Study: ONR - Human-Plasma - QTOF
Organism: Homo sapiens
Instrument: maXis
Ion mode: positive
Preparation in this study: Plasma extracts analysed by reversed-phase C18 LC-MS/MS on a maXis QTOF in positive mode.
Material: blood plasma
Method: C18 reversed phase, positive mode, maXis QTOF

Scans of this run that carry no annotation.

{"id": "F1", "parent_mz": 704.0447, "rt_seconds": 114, "mz": [412.7615,602.0232,644.0105,645.0134,685.9559], "abundance": [470,2622,10000,1863,453]}

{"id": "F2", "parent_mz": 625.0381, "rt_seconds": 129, "mz": [393.9712,455.9870,475.9939,477.9887,540.0056,558.0178,622.0287,623.0320], "abundance": [225,209,222,435,1159,353,10000,1730]}

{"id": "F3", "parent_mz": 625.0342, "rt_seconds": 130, "mz": [393.9706,455.9871,475.9945,477.9895,540.0068,558.0176,622.0286,623.0321], "abundance": [201,249,226,430,1095,343,10000,1787]}

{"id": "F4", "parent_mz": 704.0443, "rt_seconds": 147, "mz": [602.0174,622.0455,644.0101,645.0191], "abundance": [1622,440,10000,1010]}

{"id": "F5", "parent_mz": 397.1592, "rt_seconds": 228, "mz": [361.1861,362.1814,395.1622,397.1585], "abundance": [446,156,145,10000]}

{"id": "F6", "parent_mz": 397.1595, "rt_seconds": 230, "mz": [115.9619,234.1473,361.1887,397.1589], "abundance": [464,461,774,10000]}

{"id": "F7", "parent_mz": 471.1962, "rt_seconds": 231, "mz": [108.0436,135.0020,156.0108,156.0758,183.0979,218.0231,254.0988,288.1902,301.1165,310.9178,311.0770,318.0630,353.0890,361.1781,435.2204,436.2262,469.2549,471.1960], "abundance": [217,139,136,412,135,162,135,111,115,110,161,179,464,104,913,346,181,10000]}

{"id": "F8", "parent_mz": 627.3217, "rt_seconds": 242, "mz": [220.0349,415.9724,477.9882,478.9883,479.9949,541.0189,542.0130,560.0232,569.3258,623.0350,624.0344,625.0320,627.3195], "abundance": [259,204,458,228,328,209,997,267,474,384,8267,1571,10000]}

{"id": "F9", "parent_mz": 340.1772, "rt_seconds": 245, "mz": [184.9428,251.0763,313.2038,337.6698,340.1747], "abundance": [6787,7319,8481,8125,10000]}

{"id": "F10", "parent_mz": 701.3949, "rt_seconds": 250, "mz": [644.0106,701.3932], "abundance": [3804,10000]}

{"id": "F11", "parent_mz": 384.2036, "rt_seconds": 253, "mz": [140.0688,384.2065], "abundance": [2913,10000]}

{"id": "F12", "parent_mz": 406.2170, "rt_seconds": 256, "mz": [218.1861,233.0687,246.1846,403.2052,403.7107,406.2161], "abundance": [873,837,2321,1571,1056,10000]}

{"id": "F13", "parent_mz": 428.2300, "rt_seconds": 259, "mz": [111.0403,133.0854,196.0837,227.1047,425.2198,425.7198,428.2304], "abundance": [235,346,205,202,296,723,10000]}

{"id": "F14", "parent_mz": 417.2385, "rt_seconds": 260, "mz": [89.0592,133.0867,149.0619,177.1115,205.1332,233.0770,234.0820], "abundance": [1302,1786,586,1316,784,10000,880]}

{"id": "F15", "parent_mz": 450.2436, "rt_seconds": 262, "mz": [177.1118,221.1371,277.0978,290.2078,304.1903,425.2212,447.2332,447.7331,448.2375,450.2434], "abundance": [160,156,233,146,161,168,570,684,216,10000]}

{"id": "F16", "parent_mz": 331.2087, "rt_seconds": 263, "mz": [199.1215,227.0800,227.1169,240.0884,241.0966,242.1046,255.1138,256.1152,268.0850,283.1058,329.1966,331.2085], "abundance": [182,230,609,349,250,122,1709,195,237,171,309,10000]}

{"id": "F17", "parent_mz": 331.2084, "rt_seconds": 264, "mz": [105.0681,181.0539,199.1200,210.0897,212.0919,227.0809,227.1170,240.0860,241.0970,242.1048,255.1116,256.1142,283.1049,329.1910,331.2081], "abundance": [150,121,134,284,142,136,563,195,345,193,1981,128,150,338,10000]}

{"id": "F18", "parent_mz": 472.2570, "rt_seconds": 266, "mz": [89.0598,133.0850,177.1085,240.1111,271.1335,277.1006,469.2527,469.7558,470.2466,472.2545], "abundance": [517,200,183,162,183,162,321,253,189,10000]}

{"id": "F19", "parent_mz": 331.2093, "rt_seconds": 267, "mz": [170.0943,182.0957,209.1055,210.0891,212.0967,213.1017,226.0724,227.1154,229.0984,240.0865,241.0962,242.1010,255.1111,283.1093,329.1854,331.2099], "abundance": [574,494,655,1322,1124,2119,5127,1000,1482,2922,10000,1099,1779,4695,581,4392]}

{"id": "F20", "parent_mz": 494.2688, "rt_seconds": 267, "mz": [89.0599,133.0847,177.1097,310.8579,319.2077,332.2244,391.1922,470.2440,491.1594,491.2614,491.7606,492.1609,492.2941,494.2696], "abundance": [192,204,214,84,87,134,71,78,549,244,88,155,394,10000]}

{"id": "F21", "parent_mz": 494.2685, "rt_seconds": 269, "mz": [89.0606,133.0852,332.2225,349.0235,464.5507,491.1592,492.1682,492.2843,494.2710], "abundance": [571,999,1202,516,557,10000,4124,727,6475]}

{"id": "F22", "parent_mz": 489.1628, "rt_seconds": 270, "mz": [133.0831,333.0622,349.0289,385.0461,453.1838,486.2399,487.2534,489.1617], "abundance": [528,518,513,482,813,591,482,10000]}

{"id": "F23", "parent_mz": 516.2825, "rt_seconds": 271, "mz": [131.0694,333.0657,385.0528,513.2737,514.2769,516.2822], "abundance": [141,153,151,393,207,10000]}

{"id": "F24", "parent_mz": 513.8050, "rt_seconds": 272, "mz": [133.0862,177.1088,347.2346,511.3126], "abundance": [8813,5811,4751,10000]}

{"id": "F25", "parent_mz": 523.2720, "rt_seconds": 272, "mz": [89.0602,133.0869,144.0759,177.1128,479.2397,494.2701,494.7661,521.2346,521.2889,523.2728], "abundance": [665,811,306,585,256,455,392,266,263,10000]}

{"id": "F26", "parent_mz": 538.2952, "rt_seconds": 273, "mz": [89.0618,142.9364,144.0775,221.1359,359.1798,376.2077,535.2810,535.7869,536.2855,538.2960], "abundance": [151,84,112,98,70,61,170,217,83,10000]}

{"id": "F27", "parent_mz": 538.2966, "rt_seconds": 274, "mz": [82.9435,89.0575,133.0815,144.0735,233.0726,250.1746,331.2258,509.2747,538.2955], "abundance": [270,252,351,301,277,354,336,236,10000]}

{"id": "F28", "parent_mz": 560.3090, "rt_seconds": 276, "mz": [89.0582,133.0863,144.0746,199.0203,387.2163,405.2208,557.2834,558.3275,560.3088], "abundance": [165,92,110,85,277,78,144,77,10000]}

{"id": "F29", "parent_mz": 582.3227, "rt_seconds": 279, "mz": [89.0586,133.0904,346.2389,522.2727,523.2836,558.0137,580.3198,582.3177], "abundance": [1048,1274,547,1420,448,536,448,10000]}

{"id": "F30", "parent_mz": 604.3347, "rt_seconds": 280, "mz": [89.0593,240.1123,299.1397,601.3392,604.3353], "abundance": [229,312,478,255,10000]}

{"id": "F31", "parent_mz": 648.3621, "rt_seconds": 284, "mz": [89.0581,133.0851,144.0770,166.0926,645.3511,645.8420,648.3624], "abundance": [173,286,173,255,188,175,10000]}

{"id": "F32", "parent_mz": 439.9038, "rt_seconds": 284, "mz": [246.2211,274.2167,275.2172,292.2257,438.2847,439.9057], "abundance": [355,10000,1552,1154,8154,334]}

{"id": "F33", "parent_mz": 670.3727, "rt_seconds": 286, "mz": [166.0919,622.0317,667.3666,670.3762], "abundance": [279,1046,518,10000]}

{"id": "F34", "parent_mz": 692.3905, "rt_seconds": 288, "mz": [622.0196,692.3866], "abundance": [443,10000]}

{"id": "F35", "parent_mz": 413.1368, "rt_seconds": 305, "mz": [93.0699,131.0838,133.1013,142.9374,144.9392,147.1161,157.1002,158.1048,159.1153,160.9465,169.0999,189.0528,197.1339,213.1651,214.1666,253.1961,254.2050,272.2074], "abundance": [230,238,425,10000,267,246,394,285,372,240,246,206,642,1326,412,1312,370,335]}

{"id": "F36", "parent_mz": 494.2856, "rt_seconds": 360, "mz": [142.9396,492.2250,494.2855], "abundance": [593,550,10000]}

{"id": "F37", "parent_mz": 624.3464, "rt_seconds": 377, "mz": [255.2100,393.9707,455.9865,475.9933,477.9894,540.0054,558.0164,622.0287], "abundance": [468,289,251,300,497,1204,432,10000]}

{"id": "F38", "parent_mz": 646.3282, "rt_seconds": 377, "mz": [179.0676,199.0182,451.2790,452.2818,469.2916,470.2941,471.3009,511.3070,644.0059,646.3328], "abundance": [712,329,1460,363,10000,2427,472,768,689,695]}

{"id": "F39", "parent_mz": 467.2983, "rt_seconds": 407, "mz": [465.2803,467.2976], "abundance": [1349,10000]}

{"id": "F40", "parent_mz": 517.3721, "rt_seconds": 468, "mz": [343.2204,345.2353,446.2317,447.2316,517.3711], "abundance": [974,204,2102,413,10000]}

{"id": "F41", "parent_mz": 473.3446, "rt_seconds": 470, "mz": [140.0362,343.2140,473.3434], "abundance": [4878,205,10000]}

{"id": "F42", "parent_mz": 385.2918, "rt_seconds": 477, "mz": [297.2781,337.2053,385.2914], "abundance": [2405,401,10000]}

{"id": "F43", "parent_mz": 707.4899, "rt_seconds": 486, "mz": [707.4911], "abundance": [10000]}

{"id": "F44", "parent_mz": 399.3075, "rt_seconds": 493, "mz": [80.9460,217.1045,311.2931,343.2208,399.3081], "abundance": [279,233,1998,635,10000]}

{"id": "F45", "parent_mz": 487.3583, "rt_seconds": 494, "mz": [82.9419,277.2188,343.2188,485.3097,487.3575], "abundance": [533,573,869,704,10000]}

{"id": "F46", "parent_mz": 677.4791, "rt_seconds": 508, "mz": [677.4000,677.4827], "abundance": [423,10000]}

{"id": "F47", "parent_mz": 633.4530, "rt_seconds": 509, "mz": [283.2576,311.2950,633.4540], "abundance": [698,525,10000]}

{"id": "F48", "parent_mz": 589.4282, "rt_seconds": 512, "mz": [80.9479,587.5482,589.4290], "abundance": [278,1351,10000]}

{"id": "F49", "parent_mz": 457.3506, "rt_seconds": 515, "mz": [261.1191,343.2223,344.2243,345.2376,457.3490], "abundance": [171,1069,183,431,10000]}

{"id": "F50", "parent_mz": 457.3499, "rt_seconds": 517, "mz": [80.9471,123.0456,343.2232,344.2241,345.2423,457.3504], "abundance": [764,410,2666,497,646,10000]}

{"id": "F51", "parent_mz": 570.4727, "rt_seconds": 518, "mz": [97.1005,125.0959,215.1272,216.1296,278.8030,311.2958,312.2993,313.3005,325.2087,368.3453,535.3328,570.4753], "abundance": [240,393,10000,1389,300,8960,2185,343,265,265,356,3967]}

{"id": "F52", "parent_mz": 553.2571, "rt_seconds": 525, "mz": [80.9465,419.1820,471.3659,472.3745,550.6298,551.6335,553.2559], "abundance": [334,461,360,311,6724,4285,10000]}

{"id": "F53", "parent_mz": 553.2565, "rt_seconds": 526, "mz": [80.9476,140.9021,258.8140,361.2284,471.3643,472.3706,550.6281,551.6337,553.2556], "abundance": [1126,739,535,556,978,584,10000,5024,8623]}

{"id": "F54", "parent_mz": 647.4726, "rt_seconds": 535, "mz": [311.2964,644.0082,644.4479,647.4708], "abundance": [400,450,491,10000]}

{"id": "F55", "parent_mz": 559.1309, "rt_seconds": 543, "mz": [138.9056,223.0627,224.0676,225.0620,256.2689,281.0528,287.0102,299.0641,300.0677,357.0705,358.0672,559.1307], "abundance": [287,176,159,181,120,150,346,117,145,247,185,10000]}

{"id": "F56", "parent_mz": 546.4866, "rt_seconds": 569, "mz": [80.9438,528.4760,529.4792,543.4236,546.4904], "abundance": [2227,2976,1708,2150,10000]}

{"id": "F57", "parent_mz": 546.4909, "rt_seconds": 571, "mz": [198.8597,298.3471,528.4724,546.4867], "abundance": [1394,1085,2455,10000]}

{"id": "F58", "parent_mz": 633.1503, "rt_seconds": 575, "mz": [223.0622,224.0644,266.9990,268.0027,281.0490,283.0471,285.0094,286.0077,287.0047,299.0607,300.0590,301.0598,355.0691,356.0671,357.0680,358.0674,373.0963,633.1494], "abundance": [420,141,241,131,192,179,156,153,244,211,139,167,401,309,544,200,170,10000]}

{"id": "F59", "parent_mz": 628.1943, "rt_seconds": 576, "mz": [73.0467,207.0310,223.0628,224.0642,225.0432,266.9991,281.0498,285.0084,286.0109,299.0603,300.0634,341.0179,355.0697,356.0699,357.0677,359.0268,371.1010,429.0854], "abundance": [869,794,5273,1250,1763,1603,2808,2988,690,3384,894,1355,10000,3198,1730,2245,1543,1031]}

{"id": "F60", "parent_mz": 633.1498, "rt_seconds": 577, "mz": [223.0643,224.0614,225.0505,266.9943,268.9905,281.0508,283.0490,285.0099,286.0080,287.0064,299.0615,355.0710,356.0682,357.0666,358.0654,361.0216,373.0928,633.1500], "abundance": [325,332,193,262,202,189,241,184,203,357,378,505,484,693,274,164,175,10000]}

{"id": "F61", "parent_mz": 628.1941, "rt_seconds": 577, "mz": [73.0465,207.0317,223.0629,224.0645,225.0409,266.9987,281.0497,282.0500,285.0092,299.0618,341.0179,355.0686,356.0717,357.0672,359.0273,371.1015,429.0847,625.0334], "abundance": [922,947,4722,900,1963,1819,2578,1099,2539,2708,1270,10000,2429,1316,1240,1425,1052,1070]}

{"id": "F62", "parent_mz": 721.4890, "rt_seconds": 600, "mz": [80.9465,211.0922,242.8473,249.1100,284.8110,342.7687,437.2108,533.3805,721.4836], "abundance": [682,832,519,500,776,525,1238,2314,10000]}

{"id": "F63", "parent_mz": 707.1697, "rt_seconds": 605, "mz": [223.0643,225.0415,283.0476,299.0592,301.0591,341.0161,343.0159,355.0675,356.0668,357.0713,358.0624,359.0694,360.0269,361.0255,373.0947,429.0853,431.0888,707.1686], "abundance": [148,203,180,215,170,146,152,550,474,686,184,149,144,301,154,160,151,10000]}

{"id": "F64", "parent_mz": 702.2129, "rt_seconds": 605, "mz": [147.0637,149.0441,223.0636,225.0417,266.9977,281.0509,285.0100,297.0815,299.0594,341.0170,355.0691,356.0695,357.0687,359.0303,371.0990,372.1002,429.0891,430.0882], "abundance": [1097,1030,3665,2094,1735,2115,2054,1335,3169,2120,10000,3386,1876,2812,1954,1390,1704,1102]}

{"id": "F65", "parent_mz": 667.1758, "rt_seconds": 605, "mz": [147.0653,149.0435,221.0836,225.0414,239.0931,266.9980,281.0487,285.0087,299.0637,311.2939,341.0174,342.0173,355.0697,356.0711,359.0275,360.0299,361.0298,429.0875], "abundance": [2686,1865,2866,3726,2598,1992,1952,2325,1643,5098,10000,3059,5825,2386,9312,2382,1891,3584]}

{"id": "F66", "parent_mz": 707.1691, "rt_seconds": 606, "mz": [223.0622,224.0629,225.0576,284.8134,285.0103,287.0067,299.0646,300.0608,301.0615,355.0674,356.0699,357.0683,358.0672,362.0269,371.1014,373.1024,431.0877,707.1686], "abundance": [284,145,163,120,143,120,197,119,183,324,323,631,388,130,187,171,190,10000]}

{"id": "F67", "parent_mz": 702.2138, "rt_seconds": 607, "mz": [223.0606,225.0441,266.9980,281.0531,285.0097,297.0786,299.0622,341.0167,355.0687,356.0699,357.0654,359.0278,360.0298,371.0968,372.1015,429.0891,430.0861,445.1205], "abundance": [3398,1414,2983,3320,2727,1738,3633,3303,10000,4465,2534,4900,1241,1644,1418,3564,1320,1204]}

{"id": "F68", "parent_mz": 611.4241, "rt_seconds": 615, "mz": [80.9464,184.8877,283.2622,355.0678,609.3481,611.4246], "abundance": [709,489,737,939,1006,10000]}

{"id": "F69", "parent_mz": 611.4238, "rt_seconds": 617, "mz": [80.9473,184.8877,185.8911,242.8452,283.2643,284.8115,311.2914,355.0688,356.0656,357.0602,609.3688,611.4254], "abundance": [748,1144,454,529,891,822,443,811,638,529,437,10000]}

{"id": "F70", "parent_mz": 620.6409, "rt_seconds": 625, "mz": [289.9424,290.9276,291.9379,331.9534,351.9592,353.9537,393.9713,395.9644,413.9767,415.9721,455.9868,457.9849,475.9926,477.9887,478.9857,540.0059,541.0087,558.0167], "abundance": [532,325,362,1157,838,374,1804,310,1367,1172,1964,530,2107,3650,434,10000,1246,3025]}

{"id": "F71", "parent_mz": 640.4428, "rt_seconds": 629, "mz": [80.9488,283.2645,284.8105,285.8170,311.2954,342.7680,355.0647,638.6000,640.4430], "abundance": [740,2947,1376,526,2386,795,643,996,10000]}

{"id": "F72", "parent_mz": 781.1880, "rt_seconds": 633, "mz": [223.0652,281.0489,282.0524,285.0092,299.0624,300.0608,301.0639,341.0162,343.0159,355.0704,356.0730,357.0675,358.0638,360.0262,372.1001,373.1006,429.0877,781.1873], "abundance": [457,329,208,242,457,217,227,291,270,888,387,468,290,213,238,329,260,10000]}

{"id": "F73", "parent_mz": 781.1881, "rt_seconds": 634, "mz": [223.0635,281.0494,282.0550,283.0550,285.0075,299.0582,301.0574,342.0179,355.0670,356.0717,357.0670,358.0722,361.0290,371.1005,372.0981,373.1022,431.0845,781.1877], "abundance": [654,439,200,191,239,393,233,197,721,544,998,298,225,243,226,316,205,10000]}

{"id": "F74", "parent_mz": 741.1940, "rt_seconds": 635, "mz": [147.0647,149.0448,167.0555,221.0839,225.0439,239.0941,281.0506,282.0518,285.0086,299.0604,300.0605,341.0182,344.9769,355.0672,359.0280,360.0275,361.0237,415.0356], "abundance": [3455,4736,1790,2917,1324,1700,8047,2145,1333,10000,2747,3804,2004,3567,4246,1339,1376,3396]}
